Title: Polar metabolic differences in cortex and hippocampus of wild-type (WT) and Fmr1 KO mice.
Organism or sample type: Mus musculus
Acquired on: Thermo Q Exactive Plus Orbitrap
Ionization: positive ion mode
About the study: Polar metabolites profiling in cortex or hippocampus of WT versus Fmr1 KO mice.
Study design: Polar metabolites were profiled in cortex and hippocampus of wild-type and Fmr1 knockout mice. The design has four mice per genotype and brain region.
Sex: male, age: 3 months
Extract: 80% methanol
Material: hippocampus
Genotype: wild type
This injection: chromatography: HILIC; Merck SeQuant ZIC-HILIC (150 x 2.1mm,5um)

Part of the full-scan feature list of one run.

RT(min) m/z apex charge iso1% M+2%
13.30 934.052 2.4e5 - - -
13.30 989.055 1.5e5 - - -
13.30 175.132 9.2e4 - - -
13.30 112.095 6.1e4 - - -
13.33 175.113 4.5e5 - - -
13.33 884.418 1.6e5 - - -
13.33 709.890 1.5e5 - - -
13.33 932.829 1.4e5 - - -
13.33 933.439 1.0e5 - - -
13.33 175.144 7.5e4 - - -
13.35 988.348 2.3e5 - - -
13.35 260.171 1.6e5 - - -
13.35 122.076 1.1e5 - - -
13.35 252.163 7.4e4 - - -
13.35 142.123 5.4e4 - - -
13.43 160.076 3.6e5 - - -
13.43 932.884 7.6e4 - - -
13.43 739.667 5.8e4 - - -
13.50 193.122 5.9e4 - - -
13.52 152.057 7.4e4 - - -
13.55 757.015 1.3e5 - - -
13.55 161.079 4.5e4 - - -
13.57 884.471 1.3e5 - - -
13.57 691.755 6.5e4 - - -
13.57 739.834 6.2e4 - - -
13.60 699.887 6.7e4 - - -
13.60 125.107 5.0e4 - - -
13.62 884.682 2.8e5 - - -
13.64 885.051 8.5e4 - - -
13.64 147.065 6.8e4 - - -
13.64 134.118 4.4e4 - - -
13.67 130.123 4.8e4 - - -
13.69 884.735 2.6e5 - - -
13.69 933.050 5.9e4 - - -
13.72 932.719 9.2e4 - - -
13.72 143.154 5.5e4 - - -
13.72 274.092 5.2e4 - - -
13.72 127.087 5.1e4 - - -
13.72 172.133 4.8e4 - - -
13.74 840.349 6.0e4 - - -
13.74 83.050 5.5e4 - - -
13.77 709.764 6.6e4 - - -
13.77 137.046 6.1e4 - - -
13.77 159.075 5.5e4 - - -
13.77 256.263 5.5e4 - - -
13.77 314.269 5.2e4 - - -
13.77 212.087 5.2e4 - - -
13.77 251.200 5.0e4 - - -
13.77 111.117 4.5e4 - - -
13.79 693.685 7.1e4 - - -
13.79 105.074 5.9e4 - - -
13.79 217.107 5.2e4 - - -
13.79 297.242 4.5e4 - - -
13.79 218.211 4.1e4 - - -
13.82 158.083 7.8e4 - - -
13.82 85.076 5.7e4 - - -
13.84 840.499 1.0e5 - - -
13.84 932.998 8.5e4 - - -
13.84 162.929 4.5e4 - - -
13.86 932.885 9.2e4 - - -
13.86 212.105 4.4e4 - - -
13.86 177.958 4.0e4 - - -
13.89 172.133 4.8e4 - - -
13.89 212.164 3.9e4 - - -
13.91 101.116 5.3e4 - - -
13.91 201.972 4.7e4 - - -
13.91 219.174 4.6e4 - - -
13.91 95.049 4.0e4 - - -
13.94 105.070 4.7e4 - - -
13.94 148.097 4.5e4 - - -
13.96 79.022 4.7e4 - - -
13.99 709.642 6.4e4 - - -
14.01 933.552 1.9e5 - - -
14.01 840.398 1.3e5 - - -
14.01 840.599 1.1e5 - - -
14.01 309.094 6.0e4 - - -
14.01 170.117 4.0e4 - - -
14.03 810.805 9.7e4 - - -
14.03 81.070 5.0e4 - - -
14.03 161.980 4.2e4 - - -
14.06 761.383 3.2e5 1 41 -
14.06 761.446 3.0e5 1 39 -
14.06 811.808 1.7e5 - - -
14.06 870.009 1.4e5 - - -
14.06 672.635 6.6e4 - - -
14.08 812.008 3.1e5 - - -
14.08 761.071 1.7e5 2 120 -
14.08 934.107 1.6e5 - - -
14.08 812.407 9.9e4 - - -
14.08 872.232 9.5e4 - - -
14.08 762.321 9.4e4 - - -
14.08 760.382 8.5e4 - - -
14.08 812.342 6.6e4 - - -
14.08 936.930 6.1e4 - - -
14.08 869.649 3.9e4 - - -
14.11 761.195 4.4e5 1 18 -
14.11 811.875 2.9e5 - - -
14.11 812.274 1.8e5 1 71 -
14.11 761.633 9.1e4 - - -
14.11 760.194 7.7e4 - - -
14.11 869.720 5.2e4 - - -
14.13 761.508 2.7e5 1 45 -
14.13 812.207 2.0e5 1 70 -
14.13 716.478 1.6e5 - - -
14.13 716.656 1.5e5 - - -
14.13 869.793 1.2e5 - - -
14.13 761.694 1.1e5 2 71 -
14.13 762.571 1.1e5 - - -
14.13 870.080 8.8e4 - - -
14.16 761.320 4.0e5 - - -
14.16 761.259 3.1e5 1 30 -
14.16 811.942 3.1e5 - - -
14.16 812.074 2.4e5 1 47 -
14.16 716.538 1.9e5 - - -
14.16 716.597 1.7e5 - - -
14.16 869.864 1.3e5 - - -
14.16 813.410 1.3e5 - - -
14.16 869.936 1.2e5 - - -
14.16 870.152 1.0e5 - - -
14.16 813.474 9.0e4 - - -
14.16 166.086 5.1e4 - - -
14.18 812.141 1.7e5 - - -
14.18 716.361 1.3e5 - - -
14.18 933.441 1.0e5 - - -
14.18 814.742 7.8e4 - - -
14.18 762.691 5.9e4 - - -
14.21 761.133 1.9e5 - - -
14.21 884.945 1.1e5 - - -
14.21 815.145 1.1e5 - - -
14.21 934.164 7.7e4 - - -
14.21 83.050 4.5e4 - - -
14.23 932.886 9.3e4 - - -
14.23 148.097 3.7e4 - - -
14.25 813.144 1.2e5 - - -
14.25 212.091 1.1e5 - - -
14.25 716.831 9.9e4 - - -
14.25 932.717 5.6e4 - - -
14.25 251.200 4.6e4 - - -
14.25 218.186 4.2e4 - - -
14.28 988.407 2.2e5 - - -
14.28 716.891 6.9e4 - - -
14.30 813.339 1.1e5 - - -
14.30 709.827 1.1e5 - - -
14.33 884.471 8.6e4 - - -
14.33 936.777 4.8e4 - - -
14.35 840.650 8.9e4 - - -
14.35 180.138 4.1e4 - - -
14.38 119.086 7.1e5 - - -
14.38 232.169 5.1e4 - - -
14.38 203.053 3.5e4 - - -
14.40 987.466 6.8e4 - - -
14.40 130.123 4.0e4 - - -
14.45 987.819 7.7e4 - - -
14.45 172.097 4.5e4 - - -
14.45 163.075 3.6e4 - - -
14.47 840.398 1.4e5 - - -
14.47 934.052 1.2e5 - - -
14.47 739.767 7.3e4 - - -
14.47 987.525 5.3e4 - - -
14.47 122.071 3.7e4 - - -
14.50 811.941 9.4e4 - - -
14.50 148.097 4.7e4 - - -
14.50 177.958 4.2e4 - - -
14.52 188.130 4.7e4 - - -
14.55 932.997 6.4e4 - - -
14.57 884.418 1.2e5 - - -
14.59 934.219 7.4e4 - - -
14.59 139.050 4.4e4 - - -
14.59 297.242 4.2e4 - - -
14.59 218.211 4.1e4 - - -
14.62 761.260 1.1e5 - - -
14.62 840.348 4.4e4 - - -
14.64 840.550 9.8e4 - - -
14.64 715.837 8.1e4 - - -
14.64 137.046 4.9e4 - - -
14.67 884.944 7.0e4 - - -
14.67 989.114 6.5e4 - - -
14.72 989.055 1.1e5 - - -
14.72 129.139 4.8e4 - - -
14.74 840.751 6.7e4 - - -
14.74 109.076 3.3e4 - - -
14.77 988.938 1.7e5 - - -
14.77 933.497 1.3e5 - - -
14.77 840.598 6.6e4 - - -
14.79 212.105 4.2e4 - - -
14.79 192.138 3.6e4 - - -
14.81 169.134 4.1e4 - - -
14.81 126.055 3.9e4 - - -
14.84 201.973 4.4e4 - - -
14.84 121.966 3.8e4 - - -
14.86 112.051 3.6e4 - - -
14.89 202.922 4.1e4 - - -
14.89 186.912 3.8e4 - - -
14.89 213.094 3.2e4 - - -
14.91 934.107 8.9e4 - - -
14.91 99.092 4.0e4 - - -
14.91 118.091 4.0e4 - - -
14.91 144.065 3.9e4 - - -
14.91 161.980 3.9e4 - - -
14.94 166.123 3.7e4 - - -
14.96 933.496 8.5e4 - - -
14.96 143.154 4.8e4 - - -
14.98 988.877 1.8e5 - - -
14.98 840.399 8.5e4 - - -
14.98 884.417 8.0e4 - - -
14.98 118.091 4.1e4 - - -
14.98 126.091 3.9e4 - - -
15.03 297.242 4.4e4 - - -
15.06 212.105 4.8e4 - - -
15.06 175.131 4.8e4 - - -
15.06 98.072 4.3e4 - - -
15.06 313.175 3.8e4 - - -
15.06 374.903 3.7e4 - - -
15.08 884.787 2.1e5 - - -
15.08 155.982 4.6e4 - - -
15.11 988.407 1.8e5 - - -
15.13 133.086 4.0e4 - - -
15.16 933.551 1.6e5 - - -
15.16 932.829 8.3e4 - - -
15.16 840.547 6.7e4 - - -
15.16 164.128 4.1e4 - - -
15.16 249.185 3.7e4 - - -
15.18 884.524 1.7e5 - - -
15.18 109.076 4.5e4 - - -
15.20 933.661 2.4e5 3 86 -
15.20 253.216 4.3e4 - - -
15.20 123.117 3.5e4 - - -
15.23 884.893 1.7e5 - - -
15.23 884.472 1.2e5 - - -
15.23 309.094 4.3e4 - - -
15.23 153.091 4.2e4 - - -
15.25 112.076 4.6e4 - - -
15.25 138.091 3.8e4 - - -
15.28 761.572 5.7e4 - - -
15.33 933.495 6.7e4 - - -
15.33 288.955 4.1e4 - - -
15.33 160.076 3.9e4 - - -
15.33 271.226 3.8e4 - - -
15.33 136.950 3.1e4 - - -
15.35 988.348 8.5e4 - - -
15.35 297.242 4.8e4 - - -
15.35 122.071 4.5e4 - - -
15.37 140.011 3.9e4 - - -
15.40 106.087 5.2e4 - - -
15.40 257.967 3.3e4 - - -
15.45 202.107 4.2e4 - - -
15.47 933.718 1.7e5 3 86 -
15.47 137.046 5.1e4 - - -
15.47 115.054 4.5e4 - - -
15.47 222.112 4.4e4 - - -
15.47 154.948 3.5e4 - - -
15.50 134.118 5.1e4 - - -
15.50 124.076 4.7e4 - - -
15.50 272.185 3.4e4 - - -
15.52 988.584 1.9e5 - - -
15.52 169.086 3.7e4 - - -
15.55 313.176 4.1e4 - - -
15.55 152.057 3.8e4 - - -
15.57 240.142 5.1e4 - - -
15.57 129.139 3.7e4 - - -
15.59 693.625 9.1e4 - - -
15.62 840.450 6.1e4 - - -
15.62 107.086 3.9e4 - - -
15.62 181.122 3.9e4 - - -
15.64 988.643 1.9e5 - - -
15.64 155.990 3.2e4 - - -
15.67 180.138 4.3e4 - - -
15.67 118.091 4.3e4 - - -
15.67 201.973 3.6e4 - - -
15.67 172.146 3.4e4 - - -
15.69 153.091 5.2e4 - - -
15.69 126.055 4.7e4 - - -
15.69 136.076 2.9e4 - - -
15.72 154.123 3.8e4 - - -
15.74 934.163 1.1e5 - - -
15.74 884.894 7.4e4 - - -
15.74 933.496 6.4e4 - - -
15.76 884.523 1.1e5 - - -
15.76 840.348 5.7e4 - - -
15.76 126.091 4.5e4 - - -
15.79 884.575 1.1e5 - - -
15.79 118.083 4.5e4 - - -
15.89 159.075 6.6e4 - - -
15.89 118.091 5.0e4 - - -
15.89 934.939 4.9e4 - - -
15.89 101.108 4.6e4 - - -
15.89 164.128 4.3e4 - - -
15.91 215.154 3.2e5 - - -
15.91 130.123 4.8e4 - - -
15.91 212.105 4.6e4 - - -
15.91 186.114 4.4e4 - - -
15.91 186.185 4.3e4 - - -
15.91 112.051 4.2e4 - - -
15.94 143.154 4.2e4 - - -
15.94 148.060 4.0e4 - - -
15.94 107.086 4.0e4 - - -
15.94 140.107 3.6e4 - - -
15.98 884.785 1.1e5 - - -
15.98 155.107 4.7e4 - - -
16.01 180.138 3.9e4 - - -
16.01 133.086 3.0e4 - - -
16.06 126.055 4.4e4 - - -
16.06 242.175 3.9e4 - - -
16.08 297.242 5.2e4 - - -
16.13 258.242 3.7e4 - - -
16.15 934.109 9.4e4 - - -
16.18 118.091 4.6e4 - - -
16.18 115.964 3.6e4 - - -
16.20 159.075 6.1e4 - - -
16.20 99.092 4.2e4 - - -
16.20 251.070 3.6e4 - - -
16.25 149.096 3.7e4 - - -
16.37 351.937 3.4e4 - - -
